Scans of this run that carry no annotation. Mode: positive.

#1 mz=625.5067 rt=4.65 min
• 173.1069,42%
• 207.1181,34%
• 214.1166,40%
• 244.9807,39%
• 284.9773,37%
• 321.1659,34%
• 324.2501,100%
• 337.2271,34%
• 495.2619,34%
• 623.3422,37%

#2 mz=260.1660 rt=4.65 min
• 214.1574,40%
• 222.7408,19%
• 241.1640,39%
• 243.1418,25%
• 253.1693,40%
• 260.1695,100%

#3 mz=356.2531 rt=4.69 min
• 113.0712,25%
• 121.0659,28%
• 159.0781,52%
• 160.0749,25%
• 176.0813,25%
• 295.1940,27%
• 322.2262,41%
• 339.2251,100%
• 340.2297,72%
• 354.2405,32%

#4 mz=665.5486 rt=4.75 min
• 240.2355,37%
• 323.2821,22%
• 365.2804,100%
• 366.2771,34%
• 541.2488,23%
• 586.0299,29%
• 650.3442,23%
• 659.1086,25%
• 661.7325,30%
• 663.3740,25%

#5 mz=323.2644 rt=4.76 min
• 80.9504,8%
• 137.0648,9%
• 207.0724,9%
• 246.7379,9%
• 262.2142,81%
• 263.2186,23%
• 264.2274,15%
• 305.2602,9%
• 317.6659,11%
• 323.2672,100%

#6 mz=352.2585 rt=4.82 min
• 110.0700,76%
• 141.0287,66%
• 163.1058,73%
• 195.1012,91%
• 211.0956,69%
• 217.9430,64%
• 271.1683,69%
• 311.2038,75%
• 325.1517,94%
• 350.2127,100%

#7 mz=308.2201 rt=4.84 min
• 95.0719,35%
• 159.1193,30%
• 213.0491,21%
• 238.0799,32%
• 247.0566,33%
• 271.2010,27%
• 289.2365,33%
• 291.1521,40%
• 294.1552,24%
• 308.2234,100%

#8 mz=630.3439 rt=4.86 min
• 118.9379,74%
• 146.1008,66%
• 282.2188,70%
• 313.1836,73%
• 376.2246,71%
• 385.2226,71%
• 435.1428,66%
• 614.9052,90%
• 627.3500,76%
• 630.3359,100%

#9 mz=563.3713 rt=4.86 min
• 86.8842,15%
• 149.1089,17%
• 159.1194,18%
• 173.0886,22%
• 203.9139,18%
• 305.1870,16%
• 540.7025,16%
• 543.9702,21%
• 561.3479,15%
• 563.3737,100%

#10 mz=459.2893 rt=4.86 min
• 219.1787,17%
• 341.2596,23%
• 347.2715,18%
• 366.8945,17%
• 375.8927,19%
• 399.1832,19%
• 403.2455,21%
• 413.2264,17%
• 457.2424,25%
• 459.2919,100%

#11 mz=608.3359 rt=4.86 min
• 245.1365,34%
• 305.1175,34%
• 319.2747,33%
• 351.2626,37%
• 380.1261,34%
• 395.2443,33%
• 542.2401,38%
• 588.4076,35%
• 605.5783,39%
• 608.3427,100%

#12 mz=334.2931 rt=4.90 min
• 106.0225,15%
• 123.0999,16%
• 135.1189,12%
• 237.1042,13%
• 299.2680,13%
• 313.2045,12%
• 316.2839,46%
• 317.2841,19%
• 318.2849,14%
• 334.2951,100%

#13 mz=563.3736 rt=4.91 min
• 312.9369,9%
• 338.2681,17%
• 339.2804,10%
• 371.2359,10%
• 390.2622,10%
• 516.5964,10%
• 539.9665,10%
• 560.6726,10%
• 561.3344,11%
• 563.3776,100%

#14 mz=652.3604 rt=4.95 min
• 101.1030,11%
• 171.1395,22%
• 316.2871,16%
• 339.2635,10%
• 508.2899,12%
• 631.3544,16%
• 648.6952,15%
• 649.8464,13%
• 650.3843,15%
• 652.3630,100%

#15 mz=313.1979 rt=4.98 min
• 116.0685,26%
• 172.1028,31%
• 244.2741,27%
• 280.2642,41%
• 282.8712,28%
• 293.1853,30%
• 296.2282,25%
• 298.2698,25%
• 311.2170,40%
• 313.2009,100%

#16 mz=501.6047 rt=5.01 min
• 227.9573,40%
• 266.9600,41%
• 326.1932,40%
• 385.2147,42%
• 408.8764,37%
• 435.2299,46%
• 463.2408,41%
• 499.6100,47%
• 499.9380,42%
• 501.6057,100%

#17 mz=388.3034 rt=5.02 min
• 135.1120,20%
• 145.0513,19%
• 145.1065,33%
• 149.1088,21%
• 199.1389,19%
• 233.0792,19%
• 273.1908,22%
• 312.2367,21%
• 361.2738,21%
• 388.3044,100%

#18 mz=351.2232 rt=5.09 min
• 104.0582,7%
• 150.0509,6%
• 239.0145,6%
• 281.8044,5%
• 297.1978,6%
• 308.1237,14%
• 332.2711,6%
• 348.9894,14%
• 349.2401,5%
• 351.2248,100%

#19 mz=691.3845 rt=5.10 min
• 239.0637,16%
• 252.7895,17%
• 297.1292,16%
• 304.2976,17%
• 349.2214,18%
• 366.2734,15%
• 377.2368,14%
• 531.2108,15%
• 677.3210,14%
• 691.3937,100%

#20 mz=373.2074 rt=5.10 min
• 133.0908,18%
• 175.0317,18%
• 226.1968,17%
• 320.0612,19%
• 331.9882,17%
• 353.1414,24%
• 356.0723,19%
• 371.2189,21%
• 371.3033,19%
• 373.2037,100%

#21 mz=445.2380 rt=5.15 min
• 172.1446,17%
• 281.1699,17%
• 305.1349,18%
• 375.3990,19%
• 382.2050,17%
• 399.1715,45%
• 400.1620,30%
• 409.3113,21%
• 443.2333,39%
• 445.2379,100%

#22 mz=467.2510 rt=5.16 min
• 108.9963,24%
• 205.0865,27%
• 222.1441,24%
• 283.1657,28%
• 345.1531,24%
• 354.1594,25%
• 409.2024,30%
• 439.2626,27%
• 465.2825,26%
• 467.2516,100%

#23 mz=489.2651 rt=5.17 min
• 151.1304,8%
• 185.0859,8%
• 189.0932,10%
• 261.1257,13%
• 273.1711,9%
• 299.2083,10%
• 366.2272,11%
• 412.3083,9%
• 487.3068,10%
• 489.2684,100%

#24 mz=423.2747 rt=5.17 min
• 207.9840,63%
• 220.9295,51%
• 239.1589,85%
• 276.2290,50%
• 288.9170,52%
• 319.0079,51%
• 369.3651,48%
• 405.2643,58%
• 421.2269,54%
• 421.2668,100%

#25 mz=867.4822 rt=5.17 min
• 225.1144,52%
• 323.1735,64%
• 420.8838,50%
• 431.1537,47%
• 541.2809,53%
• 729.5662,50%
• 770.8844,59%
• 783.3959,51%
• 787.0490,50%
• 867.4819,100%

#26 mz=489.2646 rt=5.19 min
• 127.1137,24%
• 146.0575,19%
• 237.1473,25%
• 288.1578,24%
• 318.3329,36%
• 349.1879,19%
• 463.2586,19%
• 479.2486,22%
• 487.3167,21%
• 489.2682,100%

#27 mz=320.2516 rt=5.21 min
• 145.0251,98%
• 197.0940,100%
• 208.9382,27%
• 221.0924,90%
• 295.0735,44%
• 300.2077,94%
• 318.2408,52%

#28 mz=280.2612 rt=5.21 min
• 125.0955,40%
• 165.1022,57%
• 222.1768,91%
• 225.1474,70%
• 236.0086,72%
• 239.1730,68%
• 255.1208,72%
• 263.2335,79%
• 278.2242,100%
• 280.2596,58%

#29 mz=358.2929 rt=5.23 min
• 202.7843,6%
• 217.8870,7%
• 239.9261,6%
• 295.1118,6%
• 299.2177,10%
• 300.2247,8%
• 319.2462,6%
• 322.1975,6%
• 356.2771,12%
• 358.2954,100%

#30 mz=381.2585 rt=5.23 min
• 110.0711,15%
• 220.1551,20%
• 337.2563,15%
• 345.2494,15%
• 357.2224,16%
• 362.3377,15%
• 370.1880,24%
• 370.9313,17%
• 379.2514,14%
• 381.2611,100%

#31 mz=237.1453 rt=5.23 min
• 97.0616,39%
• 105.0778,16%
• 133.1045,32%
• 219.2052,34%
• 222.2004,10%
• 235.1287,60%
• 235.2111,31%
• 237.1455,100%

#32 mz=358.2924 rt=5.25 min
• 117.0505,55%
• 123.1177,72%
• 128.9830,57%
• 158.9838,80%
• 217.8166,54%
• 227.2055,57%
• 288.9422,55%
• 297.2252,55%
• 299.2197,100%
• 356.2628,69%

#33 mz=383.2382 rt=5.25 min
• 129.0689,11%
• 176.1050,11%
• 210.0703,12%
• 298.1077,12%
• 335.1725,12%
• 344.0079,13%
• 380.2896,19%
• 380.7394,14%
• 381.2623,35%
• 383.2391,100%

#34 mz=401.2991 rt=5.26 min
• 203.1728,83%
• 207.2089,81%
• 219.2178,64%
• 254.2250,66%
• 320.2570,67%
• 381.2704,80%
• 382.2555,87%
• 383.2878,100%
• 398.2409,77%
• 399.2652,76%

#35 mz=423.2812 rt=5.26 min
• 140.0683,39%
• 155.1004,38%
• 276.1729,36%
• 295.1973,34%
• 352.7525,35%
• 384.2036,39%
• 385.2264,35%
• 408.2730,37%
• 421.2657,59%
• 423.2823,100%

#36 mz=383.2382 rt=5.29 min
• 159.0788,14%
• 256.0372,19%
• 362.2812,16%
• 366.2599,17%
• 367.2112,14%
• 367.2602,40%
• 368.2586,24%
• 378.0844,18%
• 381.2610,53%
• 383.2401,100%

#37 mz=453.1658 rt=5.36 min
• 94.9982,18%
• 120.0497,18%
• 123.0758,18%
• 136.0902,15%
• 162.0147,15%
• 169.0434,17%
• 421.3090,24%
• 427.3440,18%
• 439.3340,15%
• 453.1690,100%

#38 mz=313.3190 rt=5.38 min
• 106.0493,75%
• 106.0882,18%
• 149.0798,15%
• 205.8512,18%
• 243.9477,15%
• 268.2575,26%
• 279.2476,16%
• 284.1447,16%
• 293.2106,19%
• 313.3209,100%

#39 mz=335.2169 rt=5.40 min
• 196.9375,8%
• 200.8785,8%
• 207.0236,9%
• 220.1285,11%
• 251.0741,10%
• 256.2027,8%
• 278.9017,10%
• 285.1520,8%
• 333.2004,12%
• 335.2206,100%

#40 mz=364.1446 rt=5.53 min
• 154.9396,75%
• 207.0637,95%
• 241.9280,64%
• 306.1056,62%
• 307.1895,95%
• 341.1406,77%
• 342.1167,66%
• 342.1498,100%
• 343.1372,66%
• 362.2758,66%

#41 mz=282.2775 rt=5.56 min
• 96.0874,8%
• 135.1144,7%
• 153.0918,6%
• 156.1457,7%
• 249.9872,7%
• 252.1695,9%
• 252.2660,11%
• 264.2697,6%
• 280.1930,9%
• 282.2787,100%

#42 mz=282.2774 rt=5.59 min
• 109.1023,25%
• 197.1582,22%
• 221.1515,22%
• 237.8804,32%
• 252.2644,24%
• 254.2757,23%
• 264.2516,22%
• 266.2938,25%
• 280.2295,26%
• 282.2777,100%

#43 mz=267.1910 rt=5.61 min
• 121.9104,43%
• 135.1074,45%
• 146.1008,40%
• 154.0586,40%
• 209.0876,49%
• 209.1864,76%
• 233.1521,50%
• 265.1763,100%
• 265.2009,72%
• 267.1873,87%

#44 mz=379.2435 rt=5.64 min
• 142.9400,29%
• 147.0694,19%
• 240.7869,16%
• 240.9290,15%
• 311.1300,36%
• 324.1437,15%
• 356.6957,19%
• 364.2761,18%
• 377.2288,23%
• 379.2448,100%

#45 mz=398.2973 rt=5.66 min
• 113.0721,23%
• 159.0740,24%
• 200.2098,20%
• 290.9651,21%
• 299.2046,20%
• 311.1246,35%
• 336.2589,22%
• 338.1375,21%
• 381.2840,100%
• 382.2682,37%

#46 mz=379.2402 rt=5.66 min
• 147.0742,40%
• 150.1239,50%
• 235.1987,39%
• 311.1256,100%
• 311.1893,53%
• 312.1230,47%
• 313.2044,51%
• 377.2306,65%
• 377.2789,42%
• 379.2449,67%

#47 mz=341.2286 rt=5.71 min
• 151.1133,34%
• 219.2170,35%
• 240.2336,54%
• 256.1166,37%
• 297.2285,31%
• 299.1842,42%
• 308.2893,30%
• 339.2528,46%
• 339.3225,34%
• 341.2305,100%

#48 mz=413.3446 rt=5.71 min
• 115.8434,14%
• 116.0684,12%
• 174.0141,11%
• 175.1317,20%
• 200.2105,11%
• 328.1912,11%
• 378.1882,11%
• 378.9472,12%
• 394.2555,11%
• 413.3496,100%

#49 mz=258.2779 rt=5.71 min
• 99.0839,44%
• 141.0877,60%
• 172.1393,41%
• 179.1795,43%
• 195.0816,43%
• 197.1889,43%
• 222.2004,67%
• 256.2599,46%
• 256.3031,100%
• 258.2815,73%

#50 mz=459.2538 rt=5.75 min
• 110.0754,14%
• 175.0135,15%
• 177.0256,16%
• 250.1700,15%
• 339.6624,16%
• 401.2541,13%
• 431.2204,13%
• 457.2684,18%
• 457.3378,15%
• 459.2560,100%

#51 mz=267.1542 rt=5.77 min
• 169.1159,10%
• 205.1294,13%
• 215.1840,11%
• 225.1176,14%
• 244.1529,13%
• 250.1920,13%
• 259.1581,14%
• 265.1759,11%
• 265.2233,16%
• 267.1565,100%

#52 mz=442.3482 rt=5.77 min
• 175.0487,18%
• 226.1910,15%
• 246.1130,20%
• 332.2169,18%
• 365.6758,20%
• 380.1651,17%
• 390.6718,16%
• 439.7488,32%
• 439.7805,23%
• 442.3546,100%

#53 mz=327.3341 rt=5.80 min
• 148.1166,15%
• 213.7849,14%
• 267.1566,14%
• 267.2693,14%
• 269.0521,14%
• 269.2676,15%
• 310.3110,26%
• 311.3199,13%
• 325.1770,12%
• 327.3376,100%

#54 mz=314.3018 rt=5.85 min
• 123.1089,18%
• 169.0899,17%
• 267.2561,17%
• 273.1416,17%
• 296.2481,20%
• 296.2946,100%
• 297.0605,18%
• 297.2946,32%
• 298.3100,18%
• 314.3032,41%

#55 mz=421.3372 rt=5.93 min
• 142.9376,17%
• 315.7316,18%
• 319.2887,20%
• 355.1516,40%
• 355.2575,24%
• 356.2148,21%
• 356.2899,21%
• 361.2359,18%
• 419.2520,18%
• 421.3350,100%

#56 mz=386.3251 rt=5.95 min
• 147.0743,15%
• 200.9603,14%
• 237.2130,14%
• 282.2722,14%
• 327.2329,15%
• 340.7339,16%
• 352.3414,18%
• 366.2885,15%
• 367.2872,26%
• 386.3274,100%

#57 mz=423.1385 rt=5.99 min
• 142.9344,27%
• 146.0743,23%
• 310.9158,30%
• 321.2122,27%
• 355.1544,100%
• 356.1569,26%
• 357.1472,26%
• 421.2255,22%
• 421.3011,25%
• 423.1326,22%

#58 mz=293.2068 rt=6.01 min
• 141.1231,100%
• 159.9690,42%
• 180.9662,45%
• 191.9337,49%
• 230.8240,42%
• 248.2656,42%
• 273.2072,61%
• 275.1986,48%
• 276.1959,51%
• 291.1905,84%

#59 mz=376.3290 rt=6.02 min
• 95.0620,18%
• 110.0732,22%
• 135.1166,20%
• 253.2158,39%
• 254.2175,43%
• 265.1776,16%
• 320.2177,23%
• 374.2274,16%
• 374.3357,18%
• 376.3338,100%

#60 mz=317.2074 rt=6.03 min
• 116.0707,23%
• 141.0476,26%
• 274.1822,29%
• 297.2837,27%
• 299.2017,100%
• 300.2023,30%
• 301.2194,23%
• 315.1311,24%
• 315.1911,39%
• 317.2086,60%

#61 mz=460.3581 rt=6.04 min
• 236.1571,44%
• 256.9616,27%
• 289.1758,22%
• 351.1920,30%
• 396.1709,32%
• 432.2789,25%
• 435.2302,31%
• 458.2902,23%
• 458.4351,21%
• 460.3615,100%

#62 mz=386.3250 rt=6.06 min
• 122.0776,28%
• 129.0668,100%
• 238.2308,81%
• 251.1217,36%
• 277.1531,74%
• 341.2011,53%
• 345.6900,89%
• 368.2305,75%
• 368.3152,81%
• 383.2723,28%

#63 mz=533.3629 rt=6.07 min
• 127.0443,7%
• 227.1980,7%
• 303.2572,7%
• 428.0974,8%
• 498.8255,7%
• 502.0222,7%
• 509.9465,8%
• 530.3491,8%
• 531.3539,10%
• 533.3668,100%

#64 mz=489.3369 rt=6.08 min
• 171.0784,26%
• 327.0965,18%
• 327.1937,19%
• 339.1711,16%
• 374.8558,18%
• 387.1669,18%
• 431.2742,16%
• 456.7421,17%
• 486.2572,23%
• 489.3364,100%

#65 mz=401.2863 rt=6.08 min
• 164.1498,13%
• 305.2395,13%
• 331.1985,15%
• 338.2655,12%
• 341.1937,12%
• 398.3371,12%
• 399.1836,24%
• 399.3326,14%
• 399.3464,15%
• 401.2868,100%

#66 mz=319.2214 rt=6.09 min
• 121.0616,58%
• 199.1083,55%
• 276.2361,52%
• 277.1631,55%
• 299.1674,47%
• 299.1968,49%
• 300.2079,49%
• 301.2171,59%
• 317.2074,100%
• 317.2461,62%

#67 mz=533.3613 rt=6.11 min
• 135.1561,49%
• 253.2138,52%
• 268.0018,39%
• 399.1751,100%
• 496.2858,45%
• 510.3193,57%
• 510.6116,41%
• 514.9518,47%
• 517.6290,40%
• 529.6388,49%

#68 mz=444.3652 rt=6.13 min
• 144.0989,9%
• 183.1065,8%
• 387.0998,8%
• 403.1695,11%
• 405.1781,9%
• 409.2829,9%
• 425.2354,9%
• 437.9496,10%
• 442.2502,9%
• 444.3686,100%

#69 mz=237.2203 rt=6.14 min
• 113.0965,59%
• 153.1262,37%
• 160.8261,20%
• 196.1116,44%
• 219.0078,33%
• 219.2176,41%
• 221.2136,26%
• 235.1303,100%

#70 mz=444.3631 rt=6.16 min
• 265.3169,55%
• 270.9649,58%
• 286.6864,59%
• 342.2417,70%
• 351.3109,62%
• 400.1697,100%
• 401.1658,54%
• 412.2476,55%
• 424.2426,59%
• 425.1655,55%

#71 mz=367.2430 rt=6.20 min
• 79.0491,19%
• 88.8656,14%
• 109.1002,12%
• 135.1167,15%
• 201.1664,14%
• 257.1497,11%
• 309.2896,13%
• 335.0669,12%
• 365.1364,100%
• 367.2436,26%

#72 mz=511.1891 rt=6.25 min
• 77.9311,11%
• 142.9330,12%
• 305.2078,11%
• 319.2142,10%
• 363.2421,10%
• 443.2083,100%
• 444.2079,14%
• 445.2097,16%
• 490.2649,11%
• 511.1914,10%

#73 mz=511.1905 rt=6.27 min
• 142.9347,21%
• 230.0204,19%
• 279.2042,25%
• 291.1997,19%
• 443.0878,21%
• 443.2039,100%
• 444.2011,29%
• 444.2138,29%
• 446.2061,20%
• 508.8542,23%

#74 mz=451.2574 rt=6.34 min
• 161.1315,3%
• 305.1450,3%
• 339.1583,2%
• 339.1672,3%
• 360.6988,3%
• 393.1929,3%
• 408.1318,2%
• 449.2899,3%
• 449.7526,2%
• 451.2574,100%

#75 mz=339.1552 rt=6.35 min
• 90.9413,6%
• 142.9394,12%
• 175.1500,5%
• 184.0529,7%
• 190.0494,5%
• 230.7422,7%
• 303.2288,5%
• 323.2985,6%
• 337.2267,10%
• 339.1573,100%

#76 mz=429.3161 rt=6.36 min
• 175.1106,17%
• 213.1158,15%
• 226.9456,17%
• 227.1976,23%
• 259.1450,15%
• 291.9472,15%
• 309.2730,14%
• 426.3594,47%
• 427.3604,26%
• 429.3180,100%

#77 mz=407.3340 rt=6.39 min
• 133.0883,36%
• 193.1517,25%
• 227.2018,24%
• 239.1423,30%
• 295.1707,30%
• 304.1965,28%
• 339.1606,100%
• 340.1653,28%
• 386.1289,26%
• 390.8206,25%

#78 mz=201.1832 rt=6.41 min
• 103.0719,28%
• 117.0919,23%
• 136.1225,14%
• 141.0781,13%
• 159.1694,12%
• 163.1451,18%
• 181.1535,14%
• 185.0587,12%
• 195.7659,14%
• 201.1843,100%

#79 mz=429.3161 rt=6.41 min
• 189.1258,12%
• 227.2034,20%
• 265.1677,13%
• 283.1822,12%
• 315.2365,11%
• 373.2113,12%
• 426.3550,18%
• 426.5207,13%
• 427.3532,22%
• 429.3186,100%

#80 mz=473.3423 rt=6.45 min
• 124.0756,8%
• 192.9412,10%
• 199.0938,7%
• 293.1317,12%
• 349.1837,9%
• 357.6509,8%
• 470.2668,7%
• 471.2749,10%
• 471.3113,7%
• 473.3429,100%

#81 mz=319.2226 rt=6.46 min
• 175.1552,13%
• 259.0294,8%
• 265.0185,9%
• 301.2123,71%
• 302.2181,22%
• 316.0957,8%
• 317.2002,16%
• 317.2326,10%
• 317.2735,15%
• 319.2249,100%

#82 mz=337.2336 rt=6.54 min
• 115.0542,18%
• 115.0841,16%
• 209.0501,17%
• 237.8403,18%
• 277.2188,17%
• 296.1588,20%
• 319.1571,17%
• 322.2723,17%
• 335.2181,36%
• 337.2313,100%

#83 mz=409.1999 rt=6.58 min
• 147.0718,18%
• 265.1612,16%
• 274.9138,17%
• 281.0995,17%
• 295.2209,17%
• 311.2542,16%
• 358.2348,19%
• 369.7627,19%
• 407.6976,16%
• 409.2023,100%

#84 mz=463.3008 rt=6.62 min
• 170.0927,5%
• 215.0997,5%
• 230.9598,6%
• 378.2188,5%
• 385.2845,5%
• 424.2714,11%
• 453.2372,6%
• 460.2983,6%
• 460.7950,6%
• 463.3027,100%

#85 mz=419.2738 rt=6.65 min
• 125.9873,7%
• 168.1025,7%
• 175.1526,8%
• 236.9877,10%
• 249.1851,8%
• 271.1646,7%
• 322.0757,7%
• 353.1671,8%
• 407.3319,8%
• 419.2744,100%

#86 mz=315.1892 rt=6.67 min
• 118.9941,6%
• 150.0653,9%
• 214.1803,8%
• 225.2217,6%
• 257.1397,6%
• 271.1613,24%
• 274.9665,5%
• 313.1761,6%
• 313.2177,15%
• 315.1916,100%

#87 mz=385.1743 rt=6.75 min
• 170.1189,17%
• 256.9518,12%
• 272.1588,16%
• 315.1909,17%
• 376.0663,17%
• 383.0224,15%
• 383.1839,34%
• 383.2392,15%
• 383.2619,19%
• 385.1798,100%

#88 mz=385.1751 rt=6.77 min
• 128.9536,9%
• 167.0334,11%
• 271.9717,10%
• 272.1720,18%
• 300.2730,9%
• 317.2060,12%
• 319.2372,10%
• 332.3217,9%
• 380.2151,8%
• 383.1857,100%

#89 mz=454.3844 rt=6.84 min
• 191.1871,11%
• 233.2310,9%
• 256.2311,9%
• 365.1997,9%
• 368.2373,9%
• 395.3230,9%
• 412.2151,9%
• 451.2832,17%
• 452.7833,9%
• 454.3903,100%

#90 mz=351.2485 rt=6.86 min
• 226.1337,6%
• 252.1694,5%
• 283.1555,6%
• 304.2618,10%
• 309.2020,31%
• 310.2010,8%
• 310.3053,5%
• 348.7382,5%
• 349.1810,8%
• 351.2506,100%

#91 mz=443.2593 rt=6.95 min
• 144.1036,6%
• 166.0524,5%
• 211.2081,6%
• 241.0988,4%
• 302.1900,5%
• 333.2401,6%
• 376.3285,5%
• 407.7660,5%
• 441.2983,7%
• 443.2616,100%

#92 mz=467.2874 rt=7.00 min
• 223.2101,9%
• 229.0824,10%
• 329.2303,12%
• 345.9890,10%
• 397.2049,8%
• 406.2242,8%
• 431.2608,10%
• 444.2570,10%
• 465.7699,10%
• 467.2936,100%

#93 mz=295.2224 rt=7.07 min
• 102.9383,19%
• 117.0891,17%
• 125.1309,21%
• 129.0258,18%
• 158.9585,20%
• 195.1370,23%
• 251.2036,21%
• 257.1589,18%
• 257.1910,20%
• 295.2227,100%

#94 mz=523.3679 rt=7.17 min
• 207.1323,28%
• 249.1445,25%
• 273.1788,70%
• 274.1799,27%
• 281.2394,29%
• 297.1811,33%
• 456.2383,28%
• 459.1721,26%
• 521.3513,32%
• 523.3698,100%

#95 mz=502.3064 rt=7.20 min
• 229.2241,22%
• 271.1550,18%
• 273.1725,36%
• 281.2532,25%
• 387.1780,17%
• 433.1603,21%
• 499.3601,27%
• 500.2900,98%
• 500.7928,79%
• 502.3036,100%

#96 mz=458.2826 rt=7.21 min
• 107.0846,7%
• 166.0547,7%
• 202.0507,7%
• 269.2475,7%
• 323.1915,10%
• 331.1869,7%
• 456.2744,20%
• 456.4379,6%
• 456.7701,8%
• 458.2815,100%

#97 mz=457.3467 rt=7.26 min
• 135.1213,92%
• 269.2379,81%
• 287.1586,87%
• 300.7009,67%
• 315.7495,100%
• 324.2012,65%
• 338.8115,71%
• 423.7592,88%
• 442.2754,67%
• 447.7798,100%

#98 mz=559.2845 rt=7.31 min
• 177.1151,12%
• 241.1388,9%
• 283.1721,21%
• 285.2826,12%
• 301.2045,13%
• 439.3368,12%
• 455.3343,12%
• 479.3888,21%
• 557.3299,26%
• 559.2891,100%

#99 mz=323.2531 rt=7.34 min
• 119.0832,10%
• 127.1113,10%
• 189.2053,9%
• 196.9541,7%
• 277.2170,7%
• 280.6992,8%
• 306.2621,8%
• 321.2404,60%
• 321.2833,9%
• 323.2564,100%

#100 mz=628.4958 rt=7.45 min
• 281.1867,32%
• 325.2631,29%
• 491.8044,31%
• 495.2887,30%
• 545.4105,49%
• 592.3783,36%
• 606.6959,33%
• 612.4703,34%
• 626.3825,32%
• 628.4934,100%

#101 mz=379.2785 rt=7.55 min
• 267.1161,13%
• 291.2133,12%
• 306.1996,13%
• 314.2094,12%
• 322.2115,12%
• 330.1340,15%
• 339.1633,12%
• 377.1960,17%
• 377.3167,20%
• 379.2823,100%

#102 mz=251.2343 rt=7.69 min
• 110.1022,16%
• 112.1078,13%
• 121.0327,15%
• 151.1522,9%
• 203.8993,13%
• 233.2245,24%
• 234.2319,13%
• 249.1629,12%
• 249.2195,11%
• 251.2383,100%

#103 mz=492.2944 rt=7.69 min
• 193.1624,22%
• 307.1087,16%
• 421.2874,17%
• 423.3184,16%
• 473.9207,15%
• 487.2982,16%
• 489.3345,17%
• 490.1450,20%
• 490.2728,20%
• 492.2956,100%

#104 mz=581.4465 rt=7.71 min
• 243.9445,25%
• 303.1911,30%
• 313.2117,100%
• 314.2092,34%
• 315.2264,26%
• 316.2201,29%
• 325.2189,38%
• 442.8744,31%
• 513.3676,26%
• 579.3998,34%

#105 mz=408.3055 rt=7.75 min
• 221.1692,31%
• 250.1798,36%
• 251.1824,32%
• 266.1759,100%
• 347.1674,32%
• 387.2131,32%
• 388.2635,36%
• 394.3976,31%
• 406.2002,42%
• 406.3490,31%

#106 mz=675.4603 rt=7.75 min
• 301.2255,22%
• 323.1805,21%
• 630.7193,22%
• 657.7393,42%
• 672.4387,100%
• 672.9327,22%
• 673.1984,24%
• 673.3715,31%
• 673.4243,95%
• 675.4587,88%

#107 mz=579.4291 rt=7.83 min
• 235.1317,19%
• 301.1229,22%
• 301.2099,72%
• 479.1961,21%
• 535.2918,20%
• 551.8947,25%
• 576.4674,21%
• 577.3891,22%
• 577.4752,33%
• 579.4335,100%

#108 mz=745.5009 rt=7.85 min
• 372.1741,14%
• 463.3525,15%
• 468.3915,12%
• 629.4583,13%
• 676.8959,13%
• 727.9702,15%
• 730.7115,12%
• 743.6102,16%
• 743.9847,12%
• 745.5044,100%

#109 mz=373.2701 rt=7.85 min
• 125.0108,21%
• 266.9859,31%
• 279.2739,21%
• 302.2281,36%
• 326.1031,33%
• 329.2484,25%
• 330.2568,31%
• 371.1635,43%
• 371.2587,37%
• 373.2712,100%

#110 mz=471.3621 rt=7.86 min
• 118.0950,4%
• 128.9537,4%
• 158.9612,4%
• 311.2073,4%
• 404.3214,3%
• 412.2766,4%
• 438.7916,4%
• 469.0038,4%
• 469.1837,3%
• 471.3647,100%

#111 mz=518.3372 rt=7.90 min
• 155.0038,13%
• 297.1635,14%
• 309.2127,14%
• 332.9318,12%
• 461.2047,12%
• 487.3081,17%
• 515.3586,13%
• 515.3996,15%
• 516.3743,12%
• 518.3430,100%

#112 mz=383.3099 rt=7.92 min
• 185.0317,20%
• 265.2650,20%
• 315.1801,20%
• 321.3047,22%
• 338.3380,100%
• 345.1709,23%
• 347.2860,22%
• 363.2549,20%
• 381.2906,60%
• 381.3568,21%

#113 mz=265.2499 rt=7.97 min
• 123.1221,31%
• 135.1167,41%
• 181.1886,34%
• 181.2073,16%
• 247.2415,43%
• 253.1345,16%
• 263.1247,100%
• 263.1688,40%
• 263.1946,20%
• 265.2484,66%

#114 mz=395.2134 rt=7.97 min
• 111.9669,18%
• 240.8395,22%
• 245.0928,20%
• 327.2233,100%
• 328.2319,26%
• 354.2912,25%
• 393.1881,17%
• 393.2212,20%
• 393.2973,59%
• 395.2108,35%

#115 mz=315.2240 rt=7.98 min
• 133.8656,13%
• 187.1441,15%
• 213.1391,13%
• 216.1308,15%
• 248.2343,17%
• 272.2621,26%
• 273.2665,15%
• 281.1865,15%
• 296.3028,12%
• 315.2257,100%

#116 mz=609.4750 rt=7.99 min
• 239.2460,20%
• 327.2287,100%
• 328.2268,47%
• 329.2212,27%
• 352.2677,18%
• 472.8952,18%
• 593.7156,17%
• 607.4555,20%
• 607.6075,17%
• 609.4812,25%

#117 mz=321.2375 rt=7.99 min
• 167.1441,21%
• 227.1976,11%
• 255.1429,19%
• 265.2490,18%
• 278.2140,21%
• 283.2595,20%
• 304.9992,21%
• 319.1420,23%
• 321.2393,100%

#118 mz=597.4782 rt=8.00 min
• 148.0874,9%
• 158.8132,8%
• 198.1347,12%
• 239.2354,8%
• 254.1392,9%
• 314.2658,8%
• 315.2217,13%
• 327.2269,100%
• 328.2335,16%
• 595.5342,12%

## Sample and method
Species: Homo sapiens
Acquired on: maXis
Preparation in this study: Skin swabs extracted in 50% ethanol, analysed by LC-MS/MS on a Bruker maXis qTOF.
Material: facial skin swab
Time: day 9
Title: 3D molecular analysis of skin surface Time Course -man-Face. MS/MS Data
